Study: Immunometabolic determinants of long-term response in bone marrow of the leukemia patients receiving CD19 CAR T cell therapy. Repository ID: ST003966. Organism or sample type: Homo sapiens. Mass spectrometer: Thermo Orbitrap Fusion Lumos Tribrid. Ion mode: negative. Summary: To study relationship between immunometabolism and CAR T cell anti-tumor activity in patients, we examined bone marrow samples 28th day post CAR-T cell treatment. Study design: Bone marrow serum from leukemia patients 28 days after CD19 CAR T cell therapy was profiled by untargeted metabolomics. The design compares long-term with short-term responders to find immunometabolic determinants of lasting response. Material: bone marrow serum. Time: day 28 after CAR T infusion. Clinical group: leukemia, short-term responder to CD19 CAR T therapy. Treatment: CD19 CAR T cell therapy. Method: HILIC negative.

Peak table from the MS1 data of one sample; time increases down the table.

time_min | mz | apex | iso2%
14.47 | 256.2364 | 5.5e5 | -
14.51 | 113.9942 | 1.9e5 | -
14.53 | 241.2173 | 7.7e4 | -
14.67 | 73.0297 | 8.3e5 | -
14.67 | 113.9942 | 2.5e5 | -
14.69 | 73.0294 | 8.9e5 | -
14.70 | 327.1804 | 9.1e4 | -
14.85 | 329.1526 | 8.3e4 | -
14.85 | 73.0294 | 9.0e5 | -
14.85 | 122.0328 | 7.6e4 | -
14.86 | 228.1605 | 1.1e5 | -
14.87 | 221.1547 | 5.9e5 | -
14.87 | 263.9399 | 2.6e5 | -
14.88 | 236.1054 | 6.7e5 | -
14.88 | 242.1762 | 4.7e5 | -
14.88 | 94.9806 | 3.4e5 | -
14.88 | 297.2435 | 1.9e5 | -
14.89 | 121.0295 | 7.6e5 | -
14.89 | 375.1791 | 1.3e5 | -
14.89 | 239.1289 | 7.1e4 | -
14.90 | 144.0455 | 9.4e5 | -
14.90 | 341.9661 | 2.2e5 | -
14.90 | 102.0097 | 1.2e5 | -
14.90 | 217.0423 | 8.5e4 | -
14.92 | 297.1530 | 8.2e5 | -
14.92 | 119.9469 | 1.1e5 | -
14.92 | 134.8946 | 1.6e5 | -
14.93 | 339.2000 | 9.1e5 | -
14.93 | 158.9391 | 8.0e5 | -
14.93 | 263.9497 | 3.1e5 | -
14.93 | 290.9688 | 1.2e5 | -
14.93 | 213.1496 | 1.0e5 | -
14.93 | 94.9250 | 7.8e4 | -
14.93 | 351.1346 | 7.4e4 | -
14.94 | 285.9998 | 3.3e5 | -
14.94 | 309.1711 | 3.2e5 | -
14.94 | 163.0765 | 2.7e5 | -
14.94 | 182.9886 | 2.6e5 | -
14.94 | 233.1547 | 2.1e5 | -
14.94 | 165.0193 | 1.1e5 | -
14.94 | 137.0244 | 8.9e4 | -
14.94 | 328.1685 | 7.8e4 | -
14.95 | 159.9392 | 1.1e5 | -
14.97 | 166.0145 | 9.5e4 | -
14.97 | 162.9824 | 8.5e4 | -
14.98 | 269.2122 | 1.8e5 | -
14.98 | 223.0283 | 1.2e5 | -
14.98 | 138.0196 | 1.1e5 | -
